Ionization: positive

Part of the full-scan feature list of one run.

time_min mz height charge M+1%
3.12 497.212 9.1e3 3 85
3.12 451.219 5.6e3 - -
3.13 470.761 2.5e4 2 54
3.13 422.551 6.9e3 3 58
3.13 556.325 6.1e3 3 105
3.13 552.304 4.9e3 2 56
3.13 633.321 5.2e3 2 73
3.13 655.888 3.9e3 2 72
3.14 912.504 4.9e3 1 49
3.14 475.730 4.6e3 2 52
3.15 273.166 1.6e4 1 14
3.15 713.419 4.4e3 - -
3.15 229.142 1.0e4 1 13
3.15 272.933 8.5e3 - -
3.15 724.348 4.5e3 - -
3.16 239.088 1.7e4 - -
3.16 217.107 6.0e3 - -
3.16 260.185 1.7e4 1 14
3.16 521.019 8.3e3 - -
3.16 520.770 7.6e3 2 67
3.16 694.025 5.1e3 3 115
3.16 541.239 4.9e3 3 87
3.17 572.832 4.6e3 2 68
3.17 204.105 6.9e3 - -
3.18 241.105 1.5e4 1 9
3.18 239.969 8.7e3 - -
3.19 139.987 5.4e3 - -
3.19 477.306 7.1e3 2 56
3.20 581.323 5.1e3 2 60
3.21 272.933 8.6e3 - -
3.22 430.242 2.3e4 1 20
3.22 271.117 4.1e3 - -
3.22 231.907 5.4e3 - -
3.23 619.345 1.8e4 1 29
3.23 329.150 5.2e3 2 38
3.23 704.117 5.1e3 - -
3.23 703.865 3.9e3 2 111
3.24 791.421 6.4e3 2 58
3.24 791.670 6.3e3 - -
3.24 689.900 5.0e3 2 75
3.24 633.539 4.9e3 - -
3.24 431.706 4.4e3 2 58
3.25 671.842 6.8e3 2 75
3.25 445.082 4.2e3 - -
3.26 215.050 2.8e4 1 10
3.26 472.021 2.0e4 1 20
3.26 411.005 1.2e4 1 15
3.26 367.042 9.4e3 - -
3.26 487.995 4.6e3 - -
3.26 663.299 4.0e3 2 56
3.26 633.340 3.6e4 2 57
3.26 641.322 3.0e4 2 65
3.26 427.885 2.1e4 3 66
3.26 563.809 9.3e3 2 56
3.26 660.296 7.6e3 2 63
3.26 644.326 6.4e3 2 67
3.26 389.022 5.1e3 - -
3.26 440.532 4.7e3 3 62
3.27 259.203 1.1e4 1 17
3.27 652.312 9.4e3 2 62
3.28 737.702 4.2e3 3 125
3.29 553.781 9.3e3 2 35
3.29 553.530 8.0e3 2 75
3.29 203.063 7.3e3 - -
3.30 239.966 9.2e3 - -
3.30 677.327 5.3e3 2 72
3.30 425.629 4.8e3 2 41
3.30 315.078 4.3e3 - -
3.31 406.653 1.8e4 2 36
3.31 732.389 1.7e4 2 47
3.31 732.139 1.0e4 2 129
3.31 774.347 5.7e3 - -
3.31 425.624 5.3e3 2 37
3.31 231.907 5.2e3 - -
3.31 736.381 6.6e3 2 73
3.32 285.131 1.2e4 - -
3.32 666.855 4.5e3 2 55
3.32 557.312 4.1e3 - -
3.33 769.519 2.2e4 - -
3.33 766.935 5.8e3 - -
3.33 664.609 4.3e3 - -
3.33 185.114 1.5e4 - -
3.33 846.467 1.0e4 - -
3.33 766.700 7.2e3 - -
3.33 591.644 6.2e3 3 95
3.33 781.414 5.3e3 3 120
3.33 247.086 4.6e3 - -
3.33 944.180 4.4e3 - -
3.33 604.625 4.2e3 - -
3.34 846.070 3.6e4 - -
3.34 846.272 2.3e4 - -
3.34 939.847 2.0e4 - -
3.34 939.738 1.6e4 3 113
3.34 940.183 1.3e4 - -
3.34 939.625 1.1e4 3 190
3.34 766.778 6.6e3 - -
3.34 846.568 5.3e3 - -
3.34 906.012 4.6e3 - -
3.34 944.065 4.4e3 - -
3.34 849.964 4.2e3 - -
3.34 939.518 4.2e3 - -
3.34 769.793 4.2e3 - -
3.34 845.963 3.7e4 - -
3.34 705.475 1.8e4 - -
3.34 705.647 7.4e3 - -
3.34 830.675 6.0e3 - -
3.34 848.368 4.1e3 - -
3.34 772.786 3.9e3 - -
3.35 940.405 5.3e3 - -
3.36 240.150 1.5e4 - -
3.36 678.849 4.9e3 2 76
3.36 679.349 4.3e3 - -
3.36 536.282 4.2e3 2 59
3.37 947.742 5.2e3 3 158
3.37 703.593 4.6e3 - -
3.37 641.249 9.1e3 3 91
3.37 998.815 5.5e3 - -
3.37 594.295 5.1e3 2 94
3.37 961.367 4.0e3 2 73
3.37 711.795 3.8e3 - -
3.38 942.394 2.2e4 2 87
3.38 279.092 7.6e3 - -
3.38 594.547 6.0e3 - -
3.39 614.829 9.6e3 2 62
3.39 726.913 6.6e3 2 51
3.39 726.663 4.2e3 2 120
3.40 991.247 1.9e4 - -
3.40 664.362 4.6e3 2 99
3.40 830.455 4.0e3 - -
3.41 427.677 5.5e3 2 37
3.41 830.355 4.3e3 - -
3.41 933.236 9.5e3 - -
3.41 991.625 7.1e3 - -
3.42 991.377 1.7e4 - -
3.42 932.940 1.5e4 - -
3.42 633.361 1.0e4 1 33
3.42 881.450 5.2e3 - -
3.42 881.395 6.2e3 - -
3.42 755.050 5.6e3 - -
3.43 933.120 1.3e4 - -
3.43 991.501 1.2e4 - -
3.43 203.063 8.6e3 - -
3.43 881.225 8.6e3 - -
3.43 388.193 4.5e3 2 52
3.43 721.384 8.5e3 2 74
3.43 805.789 3.9e3 - -
3.44 805.390 6.9e3 - -
3.44 881.332 6.5e3 - -
3.44 805.185 6.3e3 - -
3.44 805.587 5.3e3 - -
3.45 637.866 1.6e4 1 29
3.46 279.096 7.2e3 - -
3.46 638.014 6.3e3 1 26
3.48 573.279 8.7e3 2 53
3.48 563.118 6.5e3 - -
3.48 592.254 6.0e3 2 63
3.48 563.319 5.5e3 - -
3.48 469.434 4.6e3 3 58
3.48 395.175 4.5e3 3 64
3.48 563.519 4.2e3 - -
3.48 229.143 4.6e3 - -
3.48 775.427 4.2e3 - -
3.48 562.916 4.1e3 - -
3.49 304.248 9.2e3 1 20
3.49 834.999 4.3e3 - -
3.49 775.499 3.9e3 - -
3.50 331.210 7.8e3 - -
3.51 98.985 5.4e3 - -
3.52 316.055 1.6e4 - -
3.52 280.097 6.9e3 - -
3.52 101.951 6.8e3 - -
3.52 239.966 9.9e3 - -
3.52 185.022 6.5e3 - -
3.53 388.149 1.3e4 - -
3.53 770.918 5.0e3 2 89
3.53 272.933 8.5e3 - -
3.54 171.148 2.3e4 1 11
3.54 620.253 3.9e3 2 63
3.55 882.891 5.0e3 2 95
3.57 648.766 8.6e3 2 66
3.57 476.261 8.1e3 1 30
3.57 649.264 5.0e3 2 43
3.57 629.793 4.3e3 2 54
3.57 689.880 4.1e3 2 60
3.60 725.556 4.4e3 - -
3.61 695.881 3.3e4 2 71
3.61 706.870 1.6e4 2 73
3.61 714.854 1.3e4 2 71
3.61 476.906 1.1e4 3 79
3.61 613.341 1.0e4 - -
3.61 725.844 5.0e3 2 86
3.61 970.420 4.6e3 2 108
3.61 733.828 4.4e3 2 86
3.62 390.166 1.6e4 1 22
3.62 315.096 8.0e3 - -
3.62 825.443 6.1e3 1 43
3.62 236.168 6.0e3 - -
3.62 149.060 1.6e4 1 10
3.62 295.049 5.3e3 - -
3.62 199.131 4.6e3 - -
3.63 184.003 9.4e3 - -
3.63 217.104 5.3e3 - -
3.63 118.065 7.7e3 - -
3.63 371.265 5.1e3 - -
3.64 233.202 1.2e4 1 25
3.64 646.572 9.0e3 2 44
3.64 646.321 7.1e3 2 98
3.65 736.398 2.0e4 2 48
3.65 736.648 1.5e4 - -
3.65 736.147 9.9e3 1 38
3.65 456.188 5.1e3 2 44
3.65 788.928 1.3e4 2 59
3.65 703.574 9.9e3 - -
3.65 788.678 8.0e3 2 140
3.65 786.421 4.1e3 3 133
3.66 331.202 1.0e4 1 17
3.66 218.151 4.1e3 - -
3.66 753.399 3.9e3 3 130
3.66 257.979 6.3e3 - -
3.67 239.966 1.0e4 - -
3.67 704.577 4.2e3 1 67
3.67 126.989 3.8e3 - -
3.68 884.678 7.5e3 - -
3.68 737.730 4.8e3 - -
3.69 272.933 9.2e3 - -
3.69 737.399 7.9e3 - -
3.69 884.480 6.7e3 - -
3.69 884.881 6.4e3 - -
3.69 737.236 5.7e3 3 112
3.69 737.736 4.6e3 - -
3.69 885.079 4.6e3 - -
3.69 711.398 4.5e3 2 93
3.71 169.046 4.8e3 - -
3.73 814.835 4.6e3 - -
3.73 857.458 9.9e3 3 141
3.73 858.456 5.2e3 - -
3.73 814.632 4.3e3 - -
3.73 653.087 4.0e3 - -
3.74 591.316 1.1e4 1 33
3.74 199.188 4.1e3 - -
3.75 279.092 8.0e3 - -
3.75 257.979 6.2e3 - -
3.75 567.028 4.2e3 3 79
3.75 337.225 4.1e3 - -
3.76 837.453 1.0e4 - -
3.76 264.121 5.2e3 - -
3.76 837.852 5.2e3 - -
3.76 837.051 3.9e3 1 70
3.77 837.654 8.2e3 - -
3.77 837.250 8.0e3 - -
3.77 762.252 5.5e3 - -
3.78 914.093 8.8e3 - -
3.78 761.912 8.6e3 - -
3.78 913.891 7.7e3 1 23
3.78 761.748 6.6e3 3 111
3.78 81.521 9.7e3 - -
3.78 914.494 5.8e3 - -
3.78 732.552 5.8e3 1 41
3.78 124.086 4.6e3 - -
3.79 232.927 9.1e3 - -
3.79 385.147 2.1e4 1 15
3.79 929.156 4.3e3 3 168
3.80 257.975 5.7e3 - -
3.80 505.722 4.6e3 2 54
3.81 158.961 5.5e3 - -
3.82 231.907 5.9e3 - -
3.83 872.221 4.6e3 - -
3.83 112.978 1.0e4 - -
3.83 676.798 6.5e3 2 74
3.83 657.824 5.4e3 2 65
3.83 844.247 4.6e3 - -
3.83 844.048 4.6e3 - -
3.83 844.453 4.5e3 - -
3.83 871.972 4.3e3 2 77
3.85 742.658 4.8e3 2 49
3.86 152.061 3.5e4 1 11
3.86 166.076 1.3e4 - -
3.86 256.168 7.3e3 - -
3.86 866.868 6.0e3 - -
3.87 780.549 5.1e3 - -
3.87 867.066 4.6e3 - -
3.87 866.665 4.6e3 - -
3.87 393.223 6.2e3 - -
3.87 353.232 4.2e3 - -
3.88 754.527 4.0e3 1 39
3.88 714.801 4.3e3 - -
3.89 808.580 5.8e3 - -
3.89 758.568 1.3e4 1 43
3.93 782.564 7.7e3 - -
3.93 257.979 4.9e3 - -
3.93 573.115 3.9e3 - -
3.94 784.582 5.4e3 - -
3.94 584.123 5.2e3 - -
3.94 787.602 4.9e3 - -
3.94 583.871 4.3e3 2 69
3.94 834.601 3.9e3 - -
3.94 594.877 4.2e3 2 91
3.95 595.128 5.9e3 - -
3.95 606.134 7.4e3 - -
3.95 605.884 6.1e3 2 85
3.95 607.372 4.2e3 - -
3.96 760.582 1.7e4 1 46
3.96 617.142 1.0e4 - -
3.96 618.379 4.4e3 - -
3.96 618.129 4.3e3 - -
3.96 816.845 4.1e3 3 105
3.97 627.895 8.0e3 2 92
3.97 629.386 6.1e3 - -
3.97 629.135 5.5e3 2 76
3.98 628.151 1.1e4 - -
3.98 831.179 3.9e3 3 138
3.98 639.154 1.4e4 - -
3.98 638.904 9.8e3 2 94
3.98 640.394 6.9e3 - -
3.98 797.165 5.7e3 - -
3.98 640.144 5.6e3 2 88
3.98 845.856 5.1e3 3 123
3.98 639.657 5.0e3 - -
3.99 523.734 5.4e3 - -
3.99 523.938 4.9e3 - -
3.99 841.448 4.6e3 - -
3.99 831.849 4.2e3 - -
3.99 650.161 1.6e4 2 42
3.99 649.910 1.2e4 2 109
3.99 651.401 7.9e3 2 40
3.99 651.150 7.9e3 2 92
3.99 860.540 6.3e3 3 139
3.99 524.727 5.4e3 1 47
3.99 523.535 4.9e3 - -
3.99 524.527 4.1e3 - -
4.00 661.168 2.3e4 - -
4.00 660.916 1.6e4 2 105
4.00 662.408 1.1e4 1 32
4.00 532.543 1.1e4 - -
4.00 662.155 9.4e3 2 84
4.00 533.534 9.4e3 - -
4.00 661.670 8.0e3 - -
4.00 875.209 8.0e3 3 139
4.00 532.741 7.3e3 - -
4.00 532.342 7.3e3 - -
4.00 533.733 6.5e3 - -
4.00 721.342 4.6e3 - -
4.00 529.138 4.2e3 - -
4.00 673.162 1.0e4 2 89
4.00 672.677 1.0e4 - -
4.00 889.886 9.2e3 3 137
4.00 533.329 6.3e3 - -
4.00 667.917 5.0e3 - -
4.00 541.749 4.8e3 - -
4.00 537.740 4.4e3 - -
4.00 538.139 4.2e3 - -
4.00 667.666 4.1e3 2 99
4.01 672.174 2.8e4 - -
4.01 671.922 1.8e4 2 105
4.01 541.347 1.4e4 - -
4.01 673.415 1.4e4 - -
4.01 541.146 1.2e4 - -
4.01 542.337 1.1e4 - -
4.01 541.548 1.0e4 - -
4.01 542.134 9.7e3 - -
4.01 542.539 7.6e3 - -
4.01 537.941 5.7e3 - -
4.01 891.544 5.5e3 3 105
4.01 663.658 5.3e3 - -
4.01 674.660 5.2e3 - -
4.01 714.386 4.9e3 - -
4.01 673.913 4.7e3 - -
4.01 714.707 4.1e3 - -
4.02 683.182 2.8e4 2 41
4.02 682.929 2.0e4 2 105
4.02 550.153 2.0e4 - -
4.02 684.420 1.7e4 1 28
4.02 551.142 1.6e4 1 44
4.02 549.951 1.5e4 - -
4.02 550.353 1.5e4 - -
4.02 684.171 1.2e4 2 91
4.02 550.943 1.2e4 1 45
4.02 551.344 1.2e4 - -
4.02 904.562 1.1e4 3 140
4.02 786.599 9.9e3 - -
4.02 555.753 8.1e3 - -
4.02 546.747 7.7e3 - -
4.02 550.555 6.5e3 - -
4.02 678.923 6.4e3 - -
4.02 684.922 6.1e3 2 75
4.02 906.215 5.8e3 3 109
4.02 546.949 5.3e3 - -
4.02 552.339 5.2e3 - -
4.02 546.545 5.2e3 - -
4.02 551.543 5.0e3 - -
4.02 547.737 4.6e3 - -
4.02 678.673 4.2e3 2 100
4.03 694.187 3.8e4 2 42
4.03 558.960 2.9e4 - -
4.03 693.938 2.6e4 2 116
4.03 559.948 2.4e4 - -
4.03 558.758 2.2e4 - -
4.03 559.159 2.1e4 - -
4.03 559.745 1.9e4 - -
4.03 695.426 1.9e4 2 45
